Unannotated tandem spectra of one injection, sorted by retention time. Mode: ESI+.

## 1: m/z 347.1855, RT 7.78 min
107.0855 (int. 0.13) / 135.0806 (int. 0.13) / 157.1015 (int. 0.10) / 269.1540 (int. 0.12) / 283.1690 (int. 0.16) / 287.1642 (int. 0.11) / 301.1797 (int. 0.16) / 311.1637 (int. 0.14) / 329.1747 (int. 0.33) / 347.1842 (int. 1.00)

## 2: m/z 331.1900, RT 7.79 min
107.0857 (int. 0.09) / 135.0808 (int. 0.11) / 187.1118 (int. 0.09) / 229.1223 (int. 0.11) / 271.1698 (int. 0.10) / 285.1852 (int. 0.14) / 295.1694 (int. 0.09) / 313.1432 (int. 0.11) / 313.1796 (int. 0.36) / 331.1895 (int. 1.00)

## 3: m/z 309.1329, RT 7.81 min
97.0650 (int. 0.24) / 113.0963 (int. 0.46) / 155.1069 (int. 1.00) / 197.0811 (int. 0.27) / 199.0757 (int. 0.23) / 217.0863 (int. 0.26) / 231.1020 (int. 0.47) / 259.0966 (int. 0.36) / 263.1279 (int. 0.26) / 291.1229 (int. 0.48)

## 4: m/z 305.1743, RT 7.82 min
147.0807 (int. 0.09) / 151.0754 (int. 0.10) / 159.1169 (int. 0.10) / 207.1017 (int. 0.10) / 227.1443 (int. 0.11) / 241.1581 (int. 0.09) / 245.1539 (int. 0.23) / 259.1687 (int. 0.13) / 287.1643 (int. 0.30) / 305.1741 (int. 1.00)

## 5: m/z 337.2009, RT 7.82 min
97.0286 (int. 0.21) / 123.0806 (int. 0.07) / 151.0755 (int. 0.31) / 189.1279 (int. 0.11) / 207.1382 (int. 0.14) / 217.1234 (int. 0.07) / 235.1331 (int. 0.83) / 305.1743 (int. 0.08) / 319.1907 (int. 0.08) / 337.2007 (int. 1.00)

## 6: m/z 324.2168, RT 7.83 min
95.0492 (int. 0.04) / 109.0650 (int. 0.48) / 109.1013 (int. 0.93) / 127.1119 (int. 0.04) / 137.0963 (int. 0.05) / 151.0756 (int. 1.00) / 155.1070 (int. 0.03) / 231.1384 (int. 0.05) / 233.1174 (int. 0.05) / 289.1797 (int. 0.14)

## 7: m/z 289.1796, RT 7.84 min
95.0493 (int. 0.20) / 109.0650 (int. 0.44) / 109.1013 (int. 0.14) / 137.0963 (int. 0.04) / 151.0757 (int. 1.00) / 175.0757 (int. 0.09) / 213.1279 (int. 0.05) / 231.1382 (int. 0.04) / 233.1176 (int. 0.08) / 289.1798 (int. 0.13)

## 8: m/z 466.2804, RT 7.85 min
84.0446 (int. 0.08) / 102.0550 (int. 0.15) / 124.0759 (int. 0.08) / 125.0599 (int. 0.04) / 133.1015 (int. 0.04) / 142.0865 (int. 0.08) / 222.1494 (int. 0.04) / 234.1492 (int. 0.09) / 448.2703 (int. 1.00) / 466.2810 (int. 0.72)

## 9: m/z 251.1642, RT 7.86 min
133.1013 (int. 0.45) / 135.0806 (int. 0.31) / 137.0963 (int. 0.44) / 149.0964 (int. 0.58) / 177.0913 (int. 0.48) / 191.1068 (int. 0.37) / 191.1432 (int. 0.30) / 205.1592 (int. 0.40) / 233.1539 (int. 0.85) / 251.1639 (int. 1.00)

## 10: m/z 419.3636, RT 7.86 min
93.0700 (int. 0.33) / 95.0857 (int. 0.18) / 107.0857 (int. 0.20) / 109.1015 (int. 0.21) / 114.0916 (int. 1.00) / 131.1180 (int. 0.92) / 199.1806 (int. 0.49) / 401.1939 (int. 0.20) / 401.3524 (int. 0.47) / 419.3629 (int. 0.69)

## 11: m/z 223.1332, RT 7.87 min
85.0286 (int. 1.00) / 107.0856 (int. 0.12) / 109.1013 (int. 0.16) / 121.1014 (int. 0.10) / 125.0962 (int. 0.10) / 139.1119 (int. 0.68) / 163.1120 (int. 0.09) / 165.0914 (int. 0.12) / 181.1225 (int. 0.10) / 223.1327 (int. 0.19)

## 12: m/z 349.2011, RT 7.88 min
151.0756 (int. 0.55) / 189.1279 (int. 0.20) / 215.1069 (int. 0.21) / 247.1328 (int. 0.20) / 271.1696 (int. 0.19) / 285.1848 (int. 0.24) / 313.1800 (int. 0.26) / 331.1539 (int. 0.19) / 331.1904 (int. 0.47) / 349.2006 (int. 1.00)

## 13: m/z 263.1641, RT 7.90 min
95.0857 (int. 0.11) / 99.0442 (int. 0.11) / 119.0859 (int. 0.13) / 133.1012 (int. 0.12) / 161.0962 (int. 0.14) / 203.1064 (int. 0.11) / 203.1435 (int. 0.11) / 245.1170 (int. 0.11) / 245.1537 (int. 0.20) / 263.1644 (int. 1.00)

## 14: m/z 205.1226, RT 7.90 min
85.0286 (int. 0.86) / 121.1012 (int. 0.16) / 131.0859 (int. 0.10) / 145.1015 (int. 0.71) / 149.0601 (int. 0.98) / 159.1172 (int. 0.32) / 163.1118 (int. 0.15) / 177.1274 (int. 0.10) / 187.1121 (int. 0.36) / 205.1225 (int. 1.00)

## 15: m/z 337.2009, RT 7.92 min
97.0285 (int. 0.21) / 109.1013 (int. 0.07) / 151.0757 (int. 0.29) / 189.1276 (int. 0.11) / 207.1383 (int. 0.15) / 217.1230 (int. 0.08) / 235.1332 (int. 0.72) / 305.1743 (int. 0.10) / 319.1900 (int. 0.10) / 337.2007 (int. 1.00)

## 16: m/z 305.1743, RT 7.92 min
135.0806 (int. 0.19) / 151.0756 (int. 0.20) / 163.0757 (int. 0.37) / 205.1227 (int. 0.30) / 221.1173 (int. 0.19) / 245.1535 (int. 0.21) / 247.1332 (int. 0.21) / 277.1410 (int. 0.29) / 287.1642 (int. 0.33) / 305.1740 (int. 1.00)

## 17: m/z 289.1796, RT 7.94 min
107.0858 (int. 0.18) / 109.0650 (int. 0.27) / 109.1017 (int. 0.19) / 151.0756 (int. 0.43) / 159.1171 (int. 0.23) / 229.1230 (int. 0.34) / 229.1585 (int. 0.23) / 271.1341 (int. 0.21) / 271.1698 (int. 0.49) / 289.1797 (int. 1.00)

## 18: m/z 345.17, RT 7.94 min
105.0702 (int. 0.06) / 107.0857 (int. 0.08) / 145.1019 (int. 0.06) / 214.1591 (int. 0.06) / 287.1272 (int. 0.08) / 299.1641 (int. 0.08) / 301.1777 (int. 0.06) / 327.1588 (int. 0.18) / 327.1952 (int. 0.07) / 345.1685 (int. 1.00)

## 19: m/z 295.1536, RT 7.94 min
85.0651 (int. 0.41) / 181.0866 (int. 0.20) / 195.0658 (int. 0.17) / 197.0811 (int. 1.00) / 213.0918 (int. 0.21) / 217.1220 (int. 0.21) / 245.1176 (int. 0.32) / 263.1275 (int. 0.22) / 277.1434 (int. 0.33) / 295.1532 (int. 0.33)

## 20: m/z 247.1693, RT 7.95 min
105.0702 (int. 0.45) / 109.0649 (int. 0.74) / 131.0856 (int. 0.43) / 159.1172 (int. 0.46) / 163.0756 (int. 0.52) / 187.1120 (int. 0.52) / 187.1484 (int. 0.83) / 201.1273 (int. 0.43) / 205.1590 (int. 0.70) / 247.1699 (int. 1.00)

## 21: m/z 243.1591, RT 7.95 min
81.0701 (int. 0.06) / 99.0442 (int. 0.13) / 107.0856 (int. 0.06) / 109.1013 (int. 0.22) / 123.1169 (int. 0.09) / 127.1118 (int. 0.05) / 151.1119 (int. 0.08) / 169.1225 (int. 1.00) / 183.1380 (int. 0.04) / 225.1485 (int. 0.08)

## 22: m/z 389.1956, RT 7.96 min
95.0855 (int. 0.09) / 107.0858 (int. 0.06) / 119.0856 (int. 0.07) / 145.1016 (int. 0.08) / 173.0967 (int. 0.07) / 325.1800 (int. 0.09) / 353.1757 (int. 0.10) / 371.1849 (int. 0.17) / 371.2243 (int. 0.06) / 389.1942 (int. 1.00)

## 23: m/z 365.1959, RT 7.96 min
93.0700 (int. 0.29) / 107.0856 (int. 0.31) / 119.0858 (int. 0.33) / 149.0965 (int. 0.30) / 231.1019 (int. 0.30) / 287.1645 (int. 0.37) / 301.1799 (int. 0.45) / 329.1749 (int. 0.35) / 347.1866 (int. 0.78) / 365.1971 (int. 1.00)

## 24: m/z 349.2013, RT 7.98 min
81.0700 (int. 0.17) / 107.0857 (int. 0.20) / 151.0756 (int. 0.77) / 189.1277 (int. 0.27) / 215.1078 (int. 0.25) / 285.1849 (int. 0.21) / 313.1797 (int. 0.33) / 331.1536 (int. 0.20) / 331.1906 (int. 0.51) / 349.2007 (int. 1.00)

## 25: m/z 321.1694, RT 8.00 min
95.0858 (int. 0.18) / 113.0964 (int. 0.29) / 155.1067 (int. 0.53) / 257.1532 (int. 0.30) / 261.1483 (int. 0.19) / 275.1645 (int. 0.22) / 285.1484 (int. 0.23) / 303.1590 (int. 0.49) / 303.1953 (int. 0.19) / 321.1685 (int. 1.00)

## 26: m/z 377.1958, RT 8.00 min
107.0858 (int. 0.12) / 109.1014 (int. 0.11) / 119.0859 (int. 0.11) / 121.1013 (int. 0.11) / 133.1012 (int. 0.11) / 313.1796 (int. 0.16) / 331.1902 (int. 0.11) / 341.1753 (int. 0.11) / 359.1855 (int. 0.24) / 377.1943 (int. 1.00)

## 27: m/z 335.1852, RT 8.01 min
93.0703 (int. 0.21) / 119.0859 (int. 0.23) / 121.1015 (int. 0.20) / 257.1538 (int. 0.24) / 271.1694 (int. 0.28) / 289.1801 (int. 0.23) / 299.1638 (int. 0.28) / 317.1746 (int. 0.38) / 317.2121 (int. 0.22) / 335.1841 (int. 1.00)

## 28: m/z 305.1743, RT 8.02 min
107.0856 (int. 0.15) / 109.0649 (int. 0.17) / 119.0858 (int. 0.15) / 151.0755 (int. 0.18) / 159.1172 (int. 0.16) / 245.1542 (int. 0.16) / 247.1330 (int. 0.38) / 259.1694 (int. 0.19) / 287.1642 (int. 0.39) / 305.1740 (int. 1.00)

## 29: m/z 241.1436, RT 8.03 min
107.0857 (int. 0.31) / 121.1014 (int. 1.00) / 125.0963 (int. 0.41) / 135.1170 (int. 1.00) / 163.1120 (int. 0.55) / 177.1277 (int. 0.25) / 181.1226 (int. 0.36) / 205.1227 (int. 0.55) / 223.1332 (int. 0.39) / 241.1436 (int. 0.68)

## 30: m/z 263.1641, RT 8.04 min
105.0700 (int. 0.16) / 109.0650 (int. 0.27) / 119.0859 (int. 0.21) / 161.0963 (int. 0.17) / 203.1066 (int. 0.17) / 203.1436 (int. 0.17) / 217.1229 (int. 0.19) / 245.1171 (int. 0.18) / 245.1536 (int. 0.34) / 263.1640 (int. 1.00)

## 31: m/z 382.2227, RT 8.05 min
147.1170 (int. 0.10) / 195.1381 (int. 0.10) / 273.1849 (int. 0.20) / 283.1690 (int. 0.10) / 291.1953 (int. 0.16) / 301.1794 (int. 0.23) / 319.1895 (int. 0.19) / 329.1754 (int. 0.08) / 347.1860 (int. 1.00) / 365.1970 (int. 0.51)

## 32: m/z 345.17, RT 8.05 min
105.0699 (int. 0.08) / 107.0857 (int. 0.06) / 119.0857 (int. 0.06) / 151.0758 (int. 0.07) / 207.1382 (int. 0.11) / 299.1638 (int. 0.10) / 309.1480 (int. 0.07) / 327.1588 (int. 0.12) / 327.1959 (int. 0.09) / 345.1681 (int. 1.00)

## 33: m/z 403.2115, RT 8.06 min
107.0858 (int. 0.11) / 109.0651 (int. 0.11) / 109.1013 (int. 0.11) / 145.1018 (int. 0.14) / 157.1012 (int. 0.10) / 159.1170 (int. 0.09) / 357.2060 (int. 0.11) / 371.1846 (int. 0.13) / 385.2003 (int. 0.15) / 403.2101 (int. 1.00)

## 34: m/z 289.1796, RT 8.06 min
109.0648 (int. 0.21) / 119.0858 (int. 0.23) / 133.1013 (int. 0.23) / 151.0755 (int. 0.22) / 159.1170 (int. 0.28) / 171.1169 (int. 0.25) / 229.1593 (int. 0.24) / 243.1745 (int. 0.25) / 271.1694 (int. 0.62) / 289.1789 (int. 1.00)

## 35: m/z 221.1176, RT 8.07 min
105.0700 (int. 0.11) / 119.0857 (int. 0.10) / 133.1015 (int. 0.17) / 137.0600 (int. 0.08) / 161.0964 (int. 0.43) / 163.0756 (int. 0.24) / 175.1121 (int. 0.12) / 193.1226 (int. 1.00) / 203.1068 (int. 0.08) / 221.1172 (int. 0.46)

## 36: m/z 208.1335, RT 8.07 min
84.9599 (int. 1.00) / 102.9704 (int. 0.34) / 120.9810 (int. 0.29) / 125.9865 (int. 0.12) / 134.9966 (int. 0.03) / 138.9918 (int. 0.04) / 143.9971 (int. 0.46) / 162.0076 (int. 0.07) / 167.0128 (int. 0.04) / 208.1335 (int. 0.71)

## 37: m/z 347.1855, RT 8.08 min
107.0855 (int. 0.10) / 119.0854 (int. 0.10) / 121.1015 (int. 0.09) / 133.1012 (int. 0.09) / 269.1540 (int. 0.12) / 283.1696 (int. 0.15) / 301.1797 (int. 0.19) / 311.1641 (int. 0.13) / 329.1749 (int. 0.32) / 347.1844 (int. 1.00)

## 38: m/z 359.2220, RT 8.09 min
97.0649 (int. 0.07) / 105.0701 (int. 0.03) / 107.0855 (int. 0.03) / 119.0858 (int. 0.05) / 133.1010 (int. 0.04) / 147.0806 (int. 0.05) / 225.1266 (int. 0.03) / 243.1382 (int. 1.00) / 299.2000 (int. 0.13) / 359.2213 (int. 0.06)

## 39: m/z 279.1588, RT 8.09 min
95.0857 (int. 0.12) / 97.0650 (int. 0.20) / 113.0962 (int. 0.44) / 155.1069 (int. 1.00) / 187.1120 (int. 0.12) / 201.1274 (int. 0.21) / 219.1384 (int. 0.26) / 247.1328 (int. 0.11) / 261.1487 (int. 0.13) / 279.1587 (int. 0.65)

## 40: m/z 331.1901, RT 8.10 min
107.0859 (int. 0.12) / 125.0961 (int. 0.11) / 147.0806 (int. 0.10) / 259.1331 (int. 0.23) / 267.1742 (int. 0.13) / 271.1690 (int. 0.11) / 285.1847 (int. 0.13) / 295.1710 (int. 0.10) / 313.1796 (int. 0.29) / 331.1892 (int. 1.00)

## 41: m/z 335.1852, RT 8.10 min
107.0855 (int. 0.19) / 109.1014 (int. 0.20) / 119.0858 (int. 0.18) / 121.1013 (int. 0.18) / 157.1015 (int. 0.17) / 215.1793 (int. 0.25) / 271.1698 (int. 0.26) / 289.1803 (int. 0.23) / 317.1751 (int. 0.42) / 335.1839 (int. 1.00)

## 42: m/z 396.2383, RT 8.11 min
83.0494 (int. 1.00) / 95.0492 (int. 0.15) / 95.0856 (int. 0.21) / 107.0857 (int. 0.16) / 115.0755 (int. 0.13) / 123.0806 (int. 0.17) / 139.1119 (int. 0.18) / 165.0912 (int. 0.37) / 179.1433 (int. 0.31) / 396.2387 (int. 0.17)

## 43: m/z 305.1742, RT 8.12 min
107.0856 (int. 0.13) / 109.0649 (int. 0.19) / 151.0757 (int. 0.19) / 159.1175 (int. 0.14) / 207.1380 (int. 0.16) / 241.1588 (int. 0.13) / 245.1529 (int. 0.17) / 259.1685 (int. 0.17) / 287.1641 (int. 0.42) / 305.1734 (int. 1.00)

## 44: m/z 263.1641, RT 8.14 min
119.0857 (int. 0.10) / 147.0805 (int. 0.10) / 159.1175 (int. 0.08) / 161.0966 (int. 0.11) / 185.1327 (int. 0.07) / 189.0919 (int. 0.08) / 203.1435 (int. 0.10) / 207.1018 (int. 0.09) / 245.1538 (int. 0.15) / 263.1639 (int. 1.00)

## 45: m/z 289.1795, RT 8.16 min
109.0651 (int. 0.18) / 145.1017 (int. 0.18) / 151.0757 (int. 0.17) / 171.1171 (int. 0.14) / 187.1122 (int. 0.19) / 213.1287 (int. 0.15) / 229.1584 (int. 0.24) / 231.1362 (int. 0.16) / 271.1694 (int. 0.44) / 289.1797 (int. 1.00)

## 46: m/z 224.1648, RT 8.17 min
136.0759 (int. 0.02) / 138.0916 (int. 0.04) / 150.0912 (int. 0.02) / 152.1070 (int. 0.04) / 155.9749 (int. 0.02) / 163.0996 (int. 0.03) / 164.1072 (int. 0.21) / 178.1227 (int. 0.04) / 206.1543 (int. 0.69) / 224.1649 (int. 1.00)

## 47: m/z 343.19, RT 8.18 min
95.0856 (int. 0.07) / 109.0647 (int. 0.06) / 119.0857 (int. 0.08) / 133.1014 (int. 0.06) / 283.1691 (int. 0.06) / 297.1508 (int. 0.05) / 297.1850 (int. 0.07) / 325.1423 (int. 0.06) / 325.1795 (int. 0.09) / 343.1895 (int. 1.00)

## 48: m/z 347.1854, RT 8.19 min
107.0858 (int. 0.10) / 119.0853 (int. 0.09) / 171.1170 (int. 0.09) / 269.1537 (int. 0.14) / 283.1692 (int. 0.12) / 287.1642 (int. 0.12) / 301.1802 (int. 0.17) / 311.1638 (int. 0.20) / 329.1748 (int. 0.33) / 347.1840 (int. 1.00)

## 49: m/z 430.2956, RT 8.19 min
81.0338 (int. 0.09) / 93.0701 (int. 0.11) / 95.0493 (int. 0.16) / 96.0809 (int. 0.77) / 107.0856 (int. 0.10) / 109.0649 (int. 0.14) / 112.0758 (int. 0.75) / 121.0649 (int. 0.09) / 124.0759 (int. 0.09) / 430.2958 (int. 1.00)

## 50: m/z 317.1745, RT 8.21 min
119.0861 (int. 0.10) / 159.1170 (int. 0.10) / 161.0966 (int. 0.10) / 215.1057 (int. 0.10) / 253.1599 (int. 0.11) / 257.1539 (int. 0.13) / 271.1698 (int. 0.21) / 299.1642 (int. 0.22) / 299.2001 (int. 0.10) / 317.1740 (int. 1.00)

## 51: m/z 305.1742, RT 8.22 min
107.0856 (int. 0.11) / 109.1012 (int. 0.13) / 151.0756 (int. 0.11) / 203.1068 (int. 0.34) / 227.1064 (int. 0.10) / 245.1541 (int. 0.16) / 259.1693 (int. 0.18) / 269.1524 (int. 0.10) / 287.1640 (int. 0.27) / 305.1736 (int. 1.00)

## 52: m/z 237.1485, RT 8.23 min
123.0805 (int. 0.31) / 149.1326 (int. 0.39) / 159.1170 (int. 0.36) / 173.1326 (int. 0.55) / 177.1274 (int. 0.45) / 179.1067 (int. 0.35) / 191.1431 (int. 0.32) / 195.1380 (int. 0.37) / 219.1382 (int. 0.56) / 237.1485 (int. 1.00)

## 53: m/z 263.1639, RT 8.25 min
107.0858 (int. 0.09) / 119.0856 (int. 0.12) / 121.1013 (int. 0.08) / 133.1013 (int. 0.11) / 159.1171 (int. 0.09) / 161.0964 (int. 0.12) / 189.0915 (int. 0.10) / 203.1437 (int. 0.12) / 245.1536 (int. 0.25) / 263.1636 (int. 1.00)

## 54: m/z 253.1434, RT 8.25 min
119.0856 (int. 0.28) / 147.0806 (int. 0.70) / 149.0962 (int. 0.46) / 165.0911 (int. 0.60) / 189.1275 (int. 0.44) / 193.1223 (int. 0.51) / 207.1382 (int. 0.37) / 225.1488 (int. 0.37) / 235.1328 (int. 0.74) / 253.1428 (int. 1.00)

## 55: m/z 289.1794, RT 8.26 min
85.0286 (int. 0.22) / 109.0649 (int. 0.18) / 133.1012 (int. 0.17) / 145.1013 (int. 0.19) / 151.0755 (int. 0.51) / 173.0964 (int. 0.14) / 213.1284 (int. 0.17) / 229.1584 (int. 0.15) / 271.1690 (int. 1.00) / 289.1794 (int. 0.83)

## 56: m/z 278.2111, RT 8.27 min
95.0856 (int. 0.03) / 107.0853 (int. 0.03) / 121.1012 (int. 0.04) / 135.1168 (int. 0.04) / 161.1328 (int. 0.03) / 201.1637 (int. 0.08) / 218.1907 (int. 0.67) / 219.1745 (int. 0.17) / 260.2010 (int. 1.00) / 278.2112 (int. 0.87)

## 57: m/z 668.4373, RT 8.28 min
79.0545 (int. 0.06) / 88.0396 (int. 0.12) / 100.0395 (int. 0.06) / 107.0861 (int. 0.10) / 133.1014 (int. 0.08) / 136.1122 (int. 0.12) / 140.0685 (int. 0.07) / 196.1326 (int. 0.08) / 659.6195 (int. 0.07) / 668.4411 (int. 1.00)

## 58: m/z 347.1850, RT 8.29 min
81.0701 (int. 0.11) / 119.0855 (int. 0.12) / 133.1013 (int. 0.12) / 269.1534 (int. 0.14) / 283.1690 (int. 0.19) / 287.1642 (int. 0.12) / 301.1797 (int. 0.19) / 311.1640 (int. 0.17) / 329.1745 (int. 0.37) / 347.1841 (int. 1.00)

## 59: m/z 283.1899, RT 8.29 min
83.0857 (int. 0.12) / 85.0650 (int. 0.17) / 105.0700 (int. 0.12) / 121.1013 (int. 0.65) / 145.1013 (int. 0.21) / 147.1170 (int. 1.00) / 187.1484 (int. 0.15) / 205.1590 (int. 0.50) / 223.1696 (int. 0.74) / 283.1913 (int. 0.12)

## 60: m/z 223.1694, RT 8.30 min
83.0857 (int. 0.55) / 107.0856 (int. 0.46) / 119.0857 (int. 0.36) / 121.1013 (int. 0.93) / 123.0806 (int. 0.50) / 163.1119 (int. 0.57) / 181.1226 (int. 0.49) / 193.1586 (int. 0.35) / 205.1590 (int. 0.72) / 223.1690 (int. 1.00)

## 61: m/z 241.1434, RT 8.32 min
107.0856 (int. 0.28) / 121.1013 (int. 1.00) / 125.0962 (int. 0.41) / 135.1169 (int. 0.93) / 163.1118 (int. 0.47) / 177.1276 (int. 0.25) / 181.1225 (int. 0.31) / 205.1224 (int. 0.56) / 223.1331 (int. 0.39) / 241.1433 (int. 0.68)

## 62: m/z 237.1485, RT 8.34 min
107.0857 (int. 0.12) / 121.1013 (int. 0.15) / 133.1013 (int. 0.16) / 141.0547 (int. 0.24) / 145.1013 (int. 0.13) / 163.1118 (int. 0.19) / 173.1327 (int. 0.16) / 191.1434 (int. 0.18) / 219.1381 (int. 0.18) / 237.1485 (int. 1.00)

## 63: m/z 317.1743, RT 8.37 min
81.0701 (int. 0.11) / 107.0857 (int. 0.11) / 135.0805 (int. 0.14) / 187.1117 (int. 0.15) / 193.1223 (int. 0.16) / 235.1325 (int. 0.22) / 271.1695 (int. 0.18) / 299.1639 (int. 0.21) / 299.2000 (int. 0.13) / 317.1738 (int. 1.00)

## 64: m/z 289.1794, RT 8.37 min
109.0649 (int. 0.20) / 145.1013 (int. 0.11) / 151.0755 (int. 1.00) / 157.1014 (int. 0.11) / 185.1324 (int. 0.11) / 213.1272 (int. 0.12) / 229.1588 (int. 0.11) / 231.1374 (int. 0.13) / 271.1688 (int. 0.57) / 289.1792 (int. 0.61)

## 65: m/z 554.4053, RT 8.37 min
95.0855 (int. 0.05) / 156.1021 (int. 0.10) / 238.1802 (int. 0.07) / 312.2164 (int. 0.11) / 444.3470 (int. 0.07) / 462.3581 (int. 0.07) / 500.3733 (int. 0.06) / 518.3840 (int. 0.17) / 536.3950 (int. 0.21) / 554.4057 (int. 1.00)

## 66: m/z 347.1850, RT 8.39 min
81.0701 (int. 0.09) / 95.0857 (int. 0.08) / 107.0856 (int. 0.09) / 157.1019 (int. 0.08) / 283.1700 (int. 0.13) / 287.1639 (int. 0.15) / 301.1795 (int. 0.11) / 311.1638 (int. 0.13) / 329.1747 (int. 0.30) / 347.1842 (int. 1.00)

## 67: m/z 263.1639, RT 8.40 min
119.0858 (int. 0.13) / 133.1010 (int. 0.11) / 161.0964 (int. 0.15) / 179.1068 (int. 0.11) / 185.1326 (int. 0.10) / 203.1436 (int. 0.10) / 217.1232 (int. 0.10) / 245.1159 (int. 0.11) / 245.1537 (int. 0.26) / 263.1641 (int. 1.00)

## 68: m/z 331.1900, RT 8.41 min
95.0492 (int. 0.07) / 105.0700 (int. 0.07) / 107.0854 (int. 0.08) / 133.1014 (int. 0.07) / 145.1013 (int. 0.08) / 271.1685 (int. 0.07) / 285.1485 (int. 0.07) / 285.1847 (int. 0.15) / 313.1792 (int. 0.20) / 331.1889 (int. 1.00)

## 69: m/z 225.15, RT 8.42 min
83.0856 (int. 0.13) / 100.1120 (int. 1.00) / 143.1179 (int. 0.20) / 225.1499 (int. 0.26)

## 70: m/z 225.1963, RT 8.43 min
83.0857 (int. 0.05) / 100.1121 (int. 0.38) / 143.1180 (int. 0.08) / 225.1964 (int. 1.00)

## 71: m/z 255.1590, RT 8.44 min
95.0857 (int. 0.05) / 109.1013 (int. 0.14) / 137.0963 (int. 0.06) / 139.0755 (int. 0.12) / 149.1327 (int. 0.09) / 151.1485 (int. 0.10) / 167.1431 (int. 0.07) / 191.1431 (int. 0.05) / 195.1382 (int. 1.00) / 255.1595 (int. 0.10)

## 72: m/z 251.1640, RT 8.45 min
95.0856 (int. 0.31) / 121.1013 (int. 0.25) / 135.1170 (int. 0.63) / 173.1329 (int. 0.23) / 187.1485 (int. 0.27) / 191.1069 (int. 0.38) / 193.1222 (int. 0.26) / 205.1594 (int. 0.32) / 233.1539 (int. 0.99) / 251.1639 (int. 1.00)

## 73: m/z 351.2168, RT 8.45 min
95.0857 (int. 0.11) / 97.0649 (int. 0.23) / 107.0856 (int. 0.03) / 113.0962 (int. 0.49) / 119.0860 (int. 0.02) / 121.0651 (int. 0.05) / 137.0965 (int. 0.04) / 155.1068 (int. 1.00) / 235.1328 (int. 0.13) / 351.2145 (int. 0.07)

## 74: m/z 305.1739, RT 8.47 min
107.0857 (int. 0.17) / 119.0856 (int. 0.15) / 159.1171 (int. 0.13) / 187.1124 (int. 0.16) / 227.1435 (int. 0.13) / 245.1538 (int. 0.17) / 259.1690 (int. 0.13) / 269.1538 (int. 0.13) / 287.1641 (int. 0.61) / 305.1734 (int. 1.00)

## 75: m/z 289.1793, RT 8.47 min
109.0650 (int. 0.17) / 133.1014 (int. 0.17) / 151.0755 (int. 0.51) / 159.1171 (int. 0.15) / 171.1172 (int. 0.16) / 187.1118 (int. 0.19) / 229.1581 (int. 0.15) / 243.1377 (int. 0.14) / 271.1694 (int. 0.54) / 289.1794 (int. 1.00)

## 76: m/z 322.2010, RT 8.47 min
107.0856 (int. 0.12) / 119.0857 (int. 0.09) / 125.0963 (int. 0.10) / 165.0549 (int. 0.17) / 187.1118 (int. 0.07) / 241.1590 (int. 0.07) / 263.1639 (int. 0.07) / 287.1639 (int. 1.00) / 305.1743 (int. 0.35) / 322.2023 (int. 0.16)

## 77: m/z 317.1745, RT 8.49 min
83.0495 (int. 0.23) / 101.0598 (int. 1.00) / 109.1013 (int. 0.23) / 111.0441 (int. 1.00) / 129.0546 (int. 0.97) / 135.1170 (int. 0.57) / 147.0654 (int. 0.76) / 153.1276 (int. 0.81) / 171.1381 (int. 0.52) / 317.1740 (int. 0.94)

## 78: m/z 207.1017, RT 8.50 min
91.0544 (int. 0.09) / 105.0700 (int. 0.14) / 119.0857 (int. 0.16) / 133.1011 (int. 0.13) / 147.0806 (int. 0.14) / 147.1169 (int. 0.09) / 161.0964 (int. 0.20) / 179.0706 (int. 0.10) / 189.0912 (int. 1.00) / 207.1016 (int. 0.91)

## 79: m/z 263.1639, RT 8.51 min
107.0855 (int. 0.10) / 119.0857 (int. 0.13) / 133.1013 (int. 0.15) / 147.0805 (int. 0.13) / 157.1013 (int. 0.11) / 161.0962 (int. 0.18) / 203.1438 (int. 0.15) / 217.1585 (int. 0.11) / 245.1538 (int. 0.18) / 263.1641 (int. 1.00)

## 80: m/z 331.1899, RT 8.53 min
107.0856 (int. 0.08) / 109.1015 (int. 0.07) / 119.0857 (int. 0.08) / 157.1015 (int. 0.07) / 267.1743 (int. 0.07) / 271.1701 (int. 0.09) / 285.1849 (int. 0.14) / 295.1689 (int. 0.08) / 313.1795 (int. 0.20) / 331.1888 (int. 1.00)

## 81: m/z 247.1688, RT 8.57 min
81.0701 (int. 0.38) / 105.0699 (int. 0.42) / 109.0649 (int. 0.45) / 131.0856 (int. 0.48) / 155.0857 (int. 0.53) / 157.1014 (int. 0.49) / 159.1171 (int. 0.61) / 211.1484 (int. 0.64) / 229.1589 (int. 0.57) / 247.1694 (int. 1.00)

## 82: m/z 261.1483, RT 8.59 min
95.0492 (int. 0.21) / 109.0648 (int. 0.13) / 159.0802 (int. 0.12) / 159.1177 (int. 0.13) / 160.0880 (int. 0.12) / 187.1113 (int. 0.12) / 201.1273 (int. 0.14) / 215.1434 (int. 0.17) / 243.1378 (int. 0.20) / 261.1491 (int. 1.00)

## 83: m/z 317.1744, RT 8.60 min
97.0287 (int. 0.10) / 107.0857 (int. 0.08) / 135.0806 (int. 0.12) / 187.1117 (int. 0.13) / 215.1070 (int. 0.10) / 261.1117 (int. 0.14) / 271.1689 (int. 0.13) / 299.1638 (int. 0.17) / 299.2004 (int. 0.08) / 317.1740 (int. 1.00)

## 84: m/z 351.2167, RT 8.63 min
107.0857 (int. 0.21) / 119.0856 (int. 0.22) / 149.0963 (int. 0.24) / 155.1068 (int. 0.21) / 235.1329 (int. 1.00) / 315.1577 (int. 0.20) / 332.7381 (int. 0.21) / 333.1694 (int. 0.28) / 333.2060 (int. 0.21) / 351.2142 (int. 0.69)

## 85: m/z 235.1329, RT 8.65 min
107.0857 (int. 0.10) / 119.0856 (int. 0.14) / 133.1012 (int. 0.22) / 147.1169 (int. 0.14) / 161.0960 (int. 0.12) / 171.1168 (int. 0.11) / 175.1119 (int. 0.41) / 189.1275 (int. 0.17) / 217.1228 (int. 0.13) / 235.1327 (int. 1.00)

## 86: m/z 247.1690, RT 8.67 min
119.0857 (int. 0.69) / 157.1015 (int. 0.44) / 159.1170 (int. 0.66) / 173.1327 (int. 0.66) / 175.1485 (int. 0.42) / 187.1482 (int. 0.60) / 201.1274 (int. 1.00) / 205.1590 (int. 0.53) / 219.1380 (int. 0.52) / 247.1696 (int. 0.98)

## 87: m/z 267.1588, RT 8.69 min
81.0701 (int. 0.38) / 95.0855 (int. 0.36) / 99.0437 (int. 0.38) / 137.1322 (int. 0.39) / 147.1168 (int. 0.32) / 175.1118 (int. 0.59) / 189.1270 (int. 0.34) / 235.1331 (int. 1.00) / 249.1475 (int. 0.29) / 267.1600 (int. 0.26)

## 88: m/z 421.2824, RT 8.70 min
80.0497 (int. 0.07) / 91.0542 (int. 0.05) / 93.0701 (int. 0.05) / 94.0652 (int. 0.32) / 105.0698 (int. 0.05) / 119.0854 (int. 0.06) / 133.1012 (int. 0.05) / 142.0264 (int. 0.09) / 262.2528 (int. 1.00) / 280.2632 (int. 0.12)

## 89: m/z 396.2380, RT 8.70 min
83.0493 (int. 1.00) / 95.0492 (int. 0.45) / 95.0856 (int. 0.29) / 121.1013 (int. 0.28) / 137.0961 (int. 0.18) / 139.1119 (int. 0.35) / 165.0911 (int. 0.93) / 179.1432 (int. 0.40) / 378.2277 (int. 0.31) / 396.2376 (int. 0.23)

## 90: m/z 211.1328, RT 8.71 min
95.0854 (int. 0.02) / 109.0648 (int. 0.02) / 119.0854 (int. 0.02) / 123.0806 (int. 0.02) / 133.1012 (int. 0.06) / 147.1170 (int. 0.03) / 151.1119 (int. 1.00) / 165.1275 (int. 0.14) / 193.1226 (int. 0.06) / 211.1325 (int. 0.22)

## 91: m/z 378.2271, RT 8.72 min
81.0702 (int. 0.09) / 93.0700 (int. 0.20) / 95.0493 (int. 0.80) / 95.0857 (int. 0.24) / 121.1012 (int. 0.31) / 137.0965 (int. 0.25) / 139.1118 (int. 0.35) / 156.1383 (int. 0.13) / 165.0912 (int. 1.00) / 343.1907 (int. 0.09)

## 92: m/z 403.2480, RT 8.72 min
95.0856 (int. 1.00) / 105.0699 (int. 0.37) / 107.0856 (int. 0.35) / 109.1012 (int. 0.50) / 133.1014 (int. 0.81) / 137.0960 (int. 0.45) / 151.0756 (int. 0.38) / 161.1323 (int. 0.45) / 169.0862 (int. 0.50) / 403.2498 (int. 0.40)

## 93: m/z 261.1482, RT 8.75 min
159.0805 (int. 0.15) / 159.1167 (int. 0.10) / 161.0965 (int. 0.09) / 173.1322 (int. 0.11) / 177.0916 (int. 0.08) / 187.1119 (int. 0.47) / 201.1275 (int. 0.21) / 215.1428 (int. 0.10) / 243.1374 (int. 0.16) / 261.1490 (int. 1.00)

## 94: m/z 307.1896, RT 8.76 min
107.0854 (int. 0.22) / 109.0649 (int. 0.22) / 109.1014 (int. 0.26) / 121.1013 (int. 0.46) / 181.0857 (int. 0.22) / 195.1016 (int. 0.25) / 233.1531 (int. 0.49) / 271.1691 (int. 0.23) / 289.1799 (int. 0.36) / 307.1890 (int. 1.00)

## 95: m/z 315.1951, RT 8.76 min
107.0858 (int. 0.04) / 119.0856 (int. 0.04) / 121.1012 (int. 0.03) / 159.1171 (int. 0.03) / 171.1172 (int. 0.03) / 251.1792 (int. 0.03) / 269.1899 (int. 0.04) / 297.1486 (int. 0.04) / 297.1845 (int. 0.22) / 315.1954 (int. 1.00)

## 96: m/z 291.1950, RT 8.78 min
97.0649 (int. 0.27) / 107.0857 (int. 0.26) / 109.0649 (int. 0.39) / 151.0755 (int. 0.26) / 173.1324 (int. 0.29) / 177.0911 (int. 0.24) / 215.1434 (int. 0.41) / 233.1538 (int. 0.23) / 273.1847 (int. 0.63) / 291.1949 (int. 1.00)

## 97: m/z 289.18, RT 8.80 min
107.0858 (int. 0.15) / 109.0649 (int. 0.26) / 121.1014 (int. 0.16) / 151.0756 (int. 0.53) / 173.0965 (int. 0.17) / 187.1123 (int. 0.15) / 229.1583 (int. 0.18) / 256.9628 (int. 0.18) / 271.1688 (int. 0.35) / 289.1791 (int. 1.00)

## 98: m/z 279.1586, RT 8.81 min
107.0858 (int. 0.04) / 131.0855 (int. 0.05) / 133.1012 (int. 0.04) / 159.1172 (int. 0.11) / 161.0962 (int. 0.08) / 163.0757 (int. 0.05) / 173.1328 (int. 0.05) / 201.1276 (int. 0.06) / 219.1383 (int. 1.00) / 279.1587 (int. 0.43)

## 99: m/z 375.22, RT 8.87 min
109.1013 (int. 0.03) / 121.1010 (int. 0.03) / 149.0968 (int. 0.03) / 220.9838 (int. 0.31) / 222.9818 (int. 0.29) / 301.8993 (int. 1.00) / 331.2250 (int. 0.09) / 339.1955 (int. 0.03) / 357.2050 (int. 0.04) / 375.2149 (int. 0.50)

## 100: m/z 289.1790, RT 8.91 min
107.0856 (int. 0.11) / 109.0648 (int. 0.14) / 145.1014 (int. 0.19) / 151.0755 (int. 0.50) / 171.1172 (int. 0.13) / 187.1116 (int. 0.17) / 229.1589 (int. 0.14) / 243.1742 (int. 0.11) / 271.1693 (int. 0.42) / 289.1791 (int. 1.00)

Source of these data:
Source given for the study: environmental samples
Mass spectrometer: Q Exactive
Method: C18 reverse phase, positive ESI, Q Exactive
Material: seawater dissolved organic matter
Latitude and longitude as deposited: 34.85 N, 121.53 W
Extract: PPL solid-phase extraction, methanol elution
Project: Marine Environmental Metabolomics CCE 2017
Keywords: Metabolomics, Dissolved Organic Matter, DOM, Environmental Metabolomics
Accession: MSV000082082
